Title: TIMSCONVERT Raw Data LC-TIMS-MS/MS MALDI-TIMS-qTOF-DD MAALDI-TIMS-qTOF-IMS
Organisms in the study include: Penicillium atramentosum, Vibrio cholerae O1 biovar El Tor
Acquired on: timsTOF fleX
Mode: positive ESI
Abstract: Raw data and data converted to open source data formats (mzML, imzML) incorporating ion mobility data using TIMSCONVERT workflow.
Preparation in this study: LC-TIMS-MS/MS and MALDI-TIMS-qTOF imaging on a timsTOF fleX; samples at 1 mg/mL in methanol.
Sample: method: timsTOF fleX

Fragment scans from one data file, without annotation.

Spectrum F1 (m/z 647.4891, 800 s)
647.499 | 0.45
647.482 | 1.00
645.502 | 0.26
645.482 | 0.15
644.490 | 0.14
613.477 | 0.11
608.418 | 0.10
601.407 | 0.10
577.449 | 0.12
455.339 | 0.03
374.193 | 0.13
223.095 | 0.14
207.103 | 0.17
179.192 | 0.18
158.076 | 0.06

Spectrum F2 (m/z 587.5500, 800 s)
587.556 | 0.45
587.552 | 1.00
587.548 | 0.32
585.489 | 0.03
531.387 | 0.03
315.197 | 0.04
154.125 | 0.05
130.163 | 0.27
130.161 | 0.32
129.128 | 0.07
129.105 | 0.02

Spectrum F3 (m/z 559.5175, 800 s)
559.518 | 1.00
102.130 | 0.06

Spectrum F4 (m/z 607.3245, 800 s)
607.331 | 0.28
607.327 | 1.00
607.323 | 1.00
607.320 | 0.22
605.479 | 0.03
605.444 | 0.05
605.436 | 0.03
605.413 | 0.08
605.366 | 0.05
591.450 | 0.01
540.331 | 0.01
538.389 | 0.08
524.354 | 0.05
482.163 | 0.05
217.044 | 0.11
185.087 | 0.07
101.109 | 0.08
97.101 | 0.08

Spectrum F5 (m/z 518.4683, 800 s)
518.472 | 1.00
518.465 | 0.59
211.182 | 0.07
198.153 | 0.05
186.226 | 0.05
121.101 | 0.05
112.101 | 0.10

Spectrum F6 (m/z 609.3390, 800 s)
609.346 | 0.35
609.342 | 1.00
609.339 | 0.34
493.275 | 0.01
133.087 | 0.01

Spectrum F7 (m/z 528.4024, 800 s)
528.396 | 0.05
526.401 | 0.06
526.390 | 0.06
259.097 | 0.07
131.163 | 0.07
130.163 | 0.45
130.161 | 1.00
130.159 | 0.28
111.121 | 0.04
100.115 | 0.04
95.087 | 0.05

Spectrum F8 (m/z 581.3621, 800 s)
581.367 | 1.00
579.406 | 0.06
579.353 | 0.07
535.145 | 0.04
519.451 | 0.07
499.266 | 0.06
497.108 | 0.05
344.225 | 0.08
325.056 | 0.06
257.137 | 0.06
142.062 | 0.08
103.986 | 0.03

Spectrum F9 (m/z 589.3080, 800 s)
589.315 | 1.00
589.311 | 0.84
589.300 | 0.15
543.247 | 0.20
535.299 | 0.08
535.229 | 0.06
513.254 | 0.14
460.106 | 0.31
451.167 | 0.19
283.120 | 0.19
259.120 | 0.10
168.987 | 0.12
112.052 | 0.17
112.051 | 0.14
98.036 | 0.21
98.034 | 0.13

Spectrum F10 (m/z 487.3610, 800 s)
487.361 | 1.00
471.336 | 0.07
454.372 | 0.10
373.237 | 0.15
360.228 | 0.16

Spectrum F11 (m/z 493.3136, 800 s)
493.320 | 0.24
493.317 | 1.00
493.313 | 0.81
491.262 | 0.04
451.207 | 0.05
447.262 | 0.02
447.259 | 0.05
366.161 | 0.02
307.232 | 0.04
196.103 | 0.03
142.064 | 0.04
141.055 | 0.04
112.051 | 0.04
111.044 | 0.04
111.043 | 0.02
95.047 | 0.04

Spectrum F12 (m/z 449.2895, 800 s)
449.293 | 0.42
449.289 | 1.00
449.286 | 0.79
417.179 | 0.05
386.160 | 0.05
369.197 | 0.07
208.173 | 0.06
141.053 | 0.05
125.056 | 0.07
115.075 | 0.06
112.052 | 0.06
111.043 | 0.06
98.036 | 0.06

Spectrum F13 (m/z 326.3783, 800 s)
326.405 | 0.09
326.388 | 0.23
326.385 | 0.30
326.382 | 0.65
326.379 | 1.00
326.376 | 0.22
326.102 | 0.01

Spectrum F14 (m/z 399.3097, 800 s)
399.313 | 0.55
399.310 | 1.00
383.281 | 0.03
358.984 | 0.04
343.226 | 0.06
337.100 | 0.07
317.209 | 0.06
302.080 | 0.05
271.156 | 0.18
192.105 | 0.11
151.061 | 0.09
133.098 | 0.06
133.091 | 0.10
120.082 | 0.09

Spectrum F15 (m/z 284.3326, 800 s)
284.337 | 1.00
284.334 | 0.99
284.331 | 0.44
284.329 | 0.35
284.326 | 0.40
284.299 | 0.12

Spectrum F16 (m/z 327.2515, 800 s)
327.256 | 0.85
327.253 | 1.00
327.250 | 0.40
327.248 | 0.25
290.229 | 0.12
288.141 | 0.10
221.231 | 0.08
198.153 | 0.03

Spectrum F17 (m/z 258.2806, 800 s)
258.284 | 0.41
258.281 | 1.00
258.279 | 0.29

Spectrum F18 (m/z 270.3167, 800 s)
270.319 | 1.00
270.317 | 0.46
186.226 | 0.01
186.224 | 0.03

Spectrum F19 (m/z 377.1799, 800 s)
377.183 | 1.00
377.177 | 0.89
347.125 | 0.03
344.187 | 0.10
311.014 | 0.01
303.086 | 0.07
116.054 | 0.10
100.114 | 0.05

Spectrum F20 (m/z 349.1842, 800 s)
349.189 | 0.50
349.186 | 1.00
349.183 | 0.98
349.181 | 0.24
320.075 | 0.06
280.965 | 0.04
280.941 | 0.02
263.024 | 0.04
129.990 | 0.05
96.923 | 0.06

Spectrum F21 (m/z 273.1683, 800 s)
273.172 | 0.49
273.169 | 1.00
273.166 | 0.16
217.109 | 0.06

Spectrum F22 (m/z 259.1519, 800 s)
259.156 | 1.00
259.153 | 0.65
259.151 | 0.21
201.076 | 0.14
197.902 | 0.04
188.988 | 0.11
130.089 | 0.11

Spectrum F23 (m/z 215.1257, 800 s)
215.130 | 1.00
215.128 | 0.74
215.125 | 0.56
215.123 | 0.15
214.091 | 0.12

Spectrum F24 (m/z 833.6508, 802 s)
833.661 | 0.52
833.656 | 0.49
833.652 | 1.00
833.647 | 0.60
833.643 | 0.29
795.507 | 0.09
715.585 | 0.13
701.406 | 0.08
444.296 | 0.09
174.187 | 0.08
174.153 | 0.09
173.083 | 0.23
173.079 | 0.38
171.151 | 0.13
170.100 | 0.12
99.082 | 0.08
96.922 | 0.09
95.085 | 0.08

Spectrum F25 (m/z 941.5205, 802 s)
941.533 | 0.20
941.528 | 1.00
941.523 | 0.20
941.518 | 0.24
939.536 | 0.01
939.439 | 0.03
773.052 | 0.05
430.928 | 0.06
133.087 | 0.09

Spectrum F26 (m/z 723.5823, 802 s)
723.576 | 0.49
721.515 | 0.12
686.428 | 0.06
685.439 | 1.00
563.540 | 0.06

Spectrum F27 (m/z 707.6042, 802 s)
707.609 | 1.00
663.451 | 0.02
100.076 | 0.02

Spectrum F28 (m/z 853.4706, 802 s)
853.474 | 1.00
853.465 | 0.64
851.504 | 0.08
851.417 | 0.07
850.518 | 0.14
849.518 | 0.06
848.523 | 0.07
839.392 | 0.13
831.509 | 0.06
828.531 | 0.09
788.387 | 0.12
771.068 | 0.08
615.380 | 0.04
607.144 | 0.11

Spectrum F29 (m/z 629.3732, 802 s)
629.379 | 0.89
629.375 | 1.00
629.371 | 0.56
627.608 | 0.10
627.604 | 0.11
627.601 | 0.08
627.521 | 0.06
610.396 | 0.07
560.524 | 0.05
403.355 | 0.05
355.284 | 0.18
353.354 | 0.08
230.246 | 0.12
159.013 | 0.08
130.163 | 0.14
123.081 | 0.16
109.104 | 0.12

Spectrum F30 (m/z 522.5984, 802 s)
522.626 | 0.06
522.608 | 0.33
522.604 | 0.55
522.600 | 1.00
522.593 | 0.65
522.590 | 0.25

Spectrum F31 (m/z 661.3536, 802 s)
661.360 | 1.00
661.356 | 0.34
661.352 | 0.48
661.348 | 0.32
659.760 | 0.09
659.659 | 0.12
659.346 | 0.06
659.342 | 0.11
659.310 | 0.04
658.717 | 0.04
596.117 | 0.02
595.268 | 0.08
541.213 | 0.12
525.147 | 0.08
524.108 | 0.10
231.093 | 0.08
214.146 | 0.12
174.043 | 0.13

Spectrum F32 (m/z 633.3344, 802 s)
633.342 | 1.00
633.338 | 0.44
633.334 | 0.17
601.279 | 0.05
518.148 | 0.05
498.112 | 0.05
496.227 | 0.05
271.156 | 0.05
243.120 | 0.07
226.951 | 0.07
199.104 | 0.05
186.090 | 0.05
140.082 | 0.07
127.037 | 0.12
113.055 | 0.08
111.041 | 0.09
98.036 | 0.08
98.034 | 0.05

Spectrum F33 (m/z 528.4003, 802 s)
131.165 | 0.14
130.161 | 1.00
130.132 | 0.04

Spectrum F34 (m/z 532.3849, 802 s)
532.385 | 1.00
530.418 | 0.15
516.387 | 0.17
516.362 | 0.14
515.365 | 0.30
515.357 | 0.30
405.240 | 0.13
404.238 | 0.25
403.232 | 0.17
304.240 | 0.17
233.195 | 0.12
147.084 | 0.27
134.092 | 0.11
133.087 | 0.13
121.066 | 0.17
109.067 | 0.19
100.115 | 0.15
97.102 | 0.20

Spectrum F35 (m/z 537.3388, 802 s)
537.345 | 1.00
537.341 | 0.37
537.337 | 0.22
537.334 | 0.28
535.376 | 0.05
535.368 | 0.01
413.199 | 0.06
145.124 | 0.06
140.080 | 0.07
113.060 | 0.05

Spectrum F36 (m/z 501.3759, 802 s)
501.380 | 1.00
501.376 | 0.33
501.373 | 0.19
499.436 | 0.10
499.263 | 0.20
485.357 | 0.13
429.269 | 0.08
359.206 | 0.12
350.191 | 0.17
299.170 | 0.15
146.034 | 0.15
129.056 | 0.09
121.064 | 0.22
103.131 | 0.12
103.094 | 0.20
102.128 | 0.49
102.093 | 0.14
102.092 | 0.13

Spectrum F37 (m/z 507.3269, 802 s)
507.331 | 0.20
507.328 | 1.00
507.324 | 0.40
441.306 | 0.07
441.190 | 0.09
243.118 | 0.09
217.107 | 0.12
135.120 | 0.12
134.095 | 0.06
112.052 | 0.15

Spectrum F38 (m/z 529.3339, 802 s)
529.338 | 1.00
529.330 | 0.42
527.398 | 0.18
512.287 | 0.04
511.140 | 0.03
485.051 | 0.05
480.232 | 0.05
357.226 | 0.06
233.181 | 0.05
153.093 | 0.10
129.105 | 0.09
102.066 | 0.06
101.079 | 0.07
101.061 | 0.22
98.072 | 0.06
96.020 | 0.07

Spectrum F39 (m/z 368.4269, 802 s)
368.432 | 0.21
368.429 | 0.91
368.426 | 1.00
368.396 | 0.06
368.390 | 0.06
368.235 | 0.01
368.214 | 0.02
368.180 | 0.01

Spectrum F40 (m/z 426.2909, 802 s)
409.322 | 1.00
357.154 | 0.81

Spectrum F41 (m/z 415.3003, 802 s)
415.306 | 1.00
415.303 | 0.27
385.124 | 0.06
300.977 | 0.17
192.037 | 0.17
109.100 | 0.16

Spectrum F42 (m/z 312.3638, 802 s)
312.367 | 0.60
312.364 | 1.00
155.143 | 0.01

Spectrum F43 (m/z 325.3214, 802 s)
325.324 | 1.00
325.321 | 0.28
284.307 | 0.19
282.320 | 0.18
114.130 | 0.23

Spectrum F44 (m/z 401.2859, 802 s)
401.289 | 1.00
401.286 | 0.25
355.987 | 0.02
300.180 | 0.03
299.173 | 0.02
230.148 | 0.04
200.078 | 0.05
199.080 | 0.04
199.075 | 0.03

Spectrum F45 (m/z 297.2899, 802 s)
297.293 | 1.00
297.287 | 0.64
254.289 | 0.62
186.228 | 0.30
186.222 | 0.58
186.219 | 0.41
154.123 | 0.26
97.105 | 0.15
97.104 | 0.29

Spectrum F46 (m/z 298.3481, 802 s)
298.351 | 1.00
280.264 | 0.02
268.265 | 0.04
254.282 | 0.04
186.222 | 0.04

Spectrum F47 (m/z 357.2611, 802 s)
357.265 | 0.90
357.262 | 1.00
357.259 | 0.15
310.123 | 0.03
295.150 | 0.04
255.808 | 0.01
199.077 | 0.06
185.119 | 0.07
141.079 | 0.01

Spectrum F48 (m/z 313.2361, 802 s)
313.239 | 0.69
313.236 | 1.00
313.233 | 0.16
199.097 | 0.03

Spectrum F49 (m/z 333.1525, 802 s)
333.157 | 0.23
333.154 | 1.00
333.151 | 0.36
303.147 | 0.02
289.129 | 0.06
273.093 | 0.03
261.131 | 0.03
259.156 | 0.03
248.023 | 0.06
243.983 | 0.02
197.045 | 0.04
165.930 | 0.06
152.994 | 0.05
107.968 | 0.06

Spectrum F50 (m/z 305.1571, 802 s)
305.161 | 0.95
305.159 | 1.00
305.156 | 0.47
289.129 | 0.07
246.940 | 0.07
172.072 | 0.05
171.066 | 0.10
170.965 | 0.07
167.029 | 0.12

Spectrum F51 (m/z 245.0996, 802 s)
245.103 | 1.00
245.098 | 0.29
215.091 | 0.22
107.967 | 0.28

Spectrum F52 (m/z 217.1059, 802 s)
217.109 | 1.00
217.107 | 0.68
217.105 | 0.27
217.102 | 0.16
162.981 | 0.05

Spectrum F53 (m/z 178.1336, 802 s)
178.136 | 1.00
178.134 | 0.41
149.107 | 0.06
147.094 | 0.08
135.094 | 0.11
135.093 | 0.14
134.099 | 0.05
133.076 | 0.06
132.083 | 0.06
121.078 | 0.01
118.061 | 0.08
110.087 | 0.05
108.083 | 0.06
106.066 | 0.06
106.064 | 0.09

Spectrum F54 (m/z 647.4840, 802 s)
647.491 | 0.65
647.487 | 1.00
647.474 | 0.64
645.514 | 0.23
609.420 | 0.62
581.416 | 0.10
481.216 | 0.51
345.270 | 0.61
111.043 | 0.93

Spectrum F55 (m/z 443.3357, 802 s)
443.340 | 1.00
427.310 | 0.08
400.258 | 0.11
399.272 | 0.03
399.253 | 0.18
399.246 | 0.07
385.176 | 0.04
377.232 | 0.04
374.236 | 0.03
315.183 | 0.05
300.163 | 0.03
299.170 | 0.06
299.162 | 0.07
276.107 | 0.04
271.084 | 0.05
199.075 | 0.13

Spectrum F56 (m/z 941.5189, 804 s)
941.528 | 1.00
814.026 | 0.03
809.451 | 0.08
805.441 | 0.10
688.185 | 0.09
435.796 | 0.08
227.137 | 0.04

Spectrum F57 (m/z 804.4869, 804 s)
804.495 | 0.63
804.491 | 1.00
804.486 | 0.47
804.482 | 0.24
787.456 | 0.16
179.127 | 0.17
177.115 | 0.14
149.098 | 0.20
133.089 | 0.17
133.087 | 0.20
133.083 | 0.14
121.068 | 0.24
121.066 | 0.12
105.074 | 0.21
105.072 | 0.52
105.070 | 0.73
105.069 | 0.23
105.067 | 0.16

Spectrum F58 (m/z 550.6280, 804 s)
550.691 | 0.01
550.668 | 0.03
550.639 | 1.00
550.635 | 0.39
550.631 | 0.90
550.628 | 0.95
550.624 | 0.41
549.612 | 0.07

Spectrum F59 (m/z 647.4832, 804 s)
647.491 | 0.35
647.487 | 1.00
647.482 | 0.37
647.474 | 0.14
645.510 | 0.21
645.498 | 0.30
533.418 | 0.09
514.404 | 0.15
513.433 | 0.15
509.412 | 0.08
479.346 | 0.18
391.251 | 0.11
155.033 | 0.18
109.104 | 0.15

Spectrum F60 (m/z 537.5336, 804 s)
537.539 | 1.00
537.535 | 0.60
300.311 | 0.17
299.307 | 0.21
281.296 | 0.40
281.294 | 0.28

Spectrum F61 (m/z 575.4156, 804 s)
575.419 | 0.58
575.415 | 1.00
575.411 | 0.22
573.430 | 0.23
559.384 | 0.21
559.365 | 0.16
517.275 | 0.17
475.265 | 0.19
371.167 | 0.16
268.167 | 0.16
255.162 | 0.20
177.115 | 0.24
165.094 | 0.21
165.092 | 0.17
133.089 | 0.19
123.081 | 0.27
121.066 | 0.22
105.046 | 0.18

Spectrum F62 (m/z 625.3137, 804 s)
625.322 | 0.19
625.318 | 0.37
625.314 | 1.00
625.310 | 0.23
623.356 | 0.01
562.239 | 0.03
557.155 | 0.02
503.147 | 0.03
152.962 | 0.04

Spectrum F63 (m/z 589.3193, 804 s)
589.327 | 0.14
589.323 | 0.50
589.319 | 0.26
589.315 | 0.35
589.311 | 1.00
587.387 | 0.07
587.238 | 0.08
531.274 | 0.06
527.159 | 0.07
519.084 | 0.06
452.165 | 0.07
333.059 | 0.09
166.081 | 0.07
142.061 | 0.10
125.059 | 0.10
112.051 | 0.08
98.036 | 0.20
98.034 | 0.12

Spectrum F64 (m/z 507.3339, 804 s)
507.339 | 0.32
507.335 | 0.44
507.331 | 0.23
507.328 | 1.00
371.164 | 0.03
216.923 | 0.11
170.094 | 0.14
142.064 | 0.11
116.052 | 0.13
112.054 | 0.12
112.052 | 0.15

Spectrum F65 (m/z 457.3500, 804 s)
457.354 | 1.00
457.351 | 0.99
457.347 | 0.38
391.110 | 0.11
388.153 | 0.10
371.167 | 0.07
313.141 | 0.06
299.168 | 0.09
267.172 | 0.08
115.079 | 0.06

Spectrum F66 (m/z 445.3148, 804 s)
445.319 | 1.00
417.186 | 0.07
402.322 | 0.02
399.253 | 0.05
386.076 | 0.01
116.057 | 0.06

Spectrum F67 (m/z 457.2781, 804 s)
457.283 | 0.68
457.280 | 1.00
457.273 | 0.20
389.228 | 0.02
383.080 | 0.09
335.257 | 0.08
322.227 | 0.01
257.041 | 0.04
135.004 | 0.10
101.063 | 0.06
101.061 | 0.09

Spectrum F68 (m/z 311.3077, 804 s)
311.312 | 0.24
311.309 | 0.21
311.306 | 1.00
311.304 | 0.25
294.279 | 0.25
270.275 | 0.26
268.299 | 0.21
253.219 | 0.17
183.198 | 0.52
182.194 | 0.32
126.127 | 0.33
115.087 | 0.32
103.063 | 0.26
103.058 | 0.34
101.072 | 0.35
100.112 | 0.43
98.108 | 0.35
97.102 | 0.37

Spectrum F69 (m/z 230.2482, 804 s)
230.248 | 1.00
212.240 | 0.22

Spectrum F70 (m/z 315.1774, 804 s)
315.180 | 1.00
315.177 | 0.36
315.174 | 0.31
272.848 | 0.07
254.070 | 0.11
252.968 | 0.11
215.128 | 0.10
187.001 | 0.10
138.107 | 0.08

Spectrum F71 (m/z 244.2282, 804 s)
244.225 | 1.00
199.229 | 0.13
172.114 | 0.52
160.115 | 0.73
158.102 | 0.59
145.094 | 0.62

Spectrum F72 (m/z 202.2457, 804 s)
202.247 | 1.00
117.147 | 0.38
116.146 | 0.49
114.131 | 0.06

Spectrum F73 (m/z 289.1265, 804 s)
289.129 | 1.00
289.126 | 0.27
289.124 | 0.14
231.086 | 0.05
215.088 | 0.07
179.070 | 0.08

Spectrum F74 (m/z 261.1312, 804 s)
261.159 | 0.04
261.136 | 0.61
261.133 | 1.00
261.131 | 0.45
260.072 | 0.09
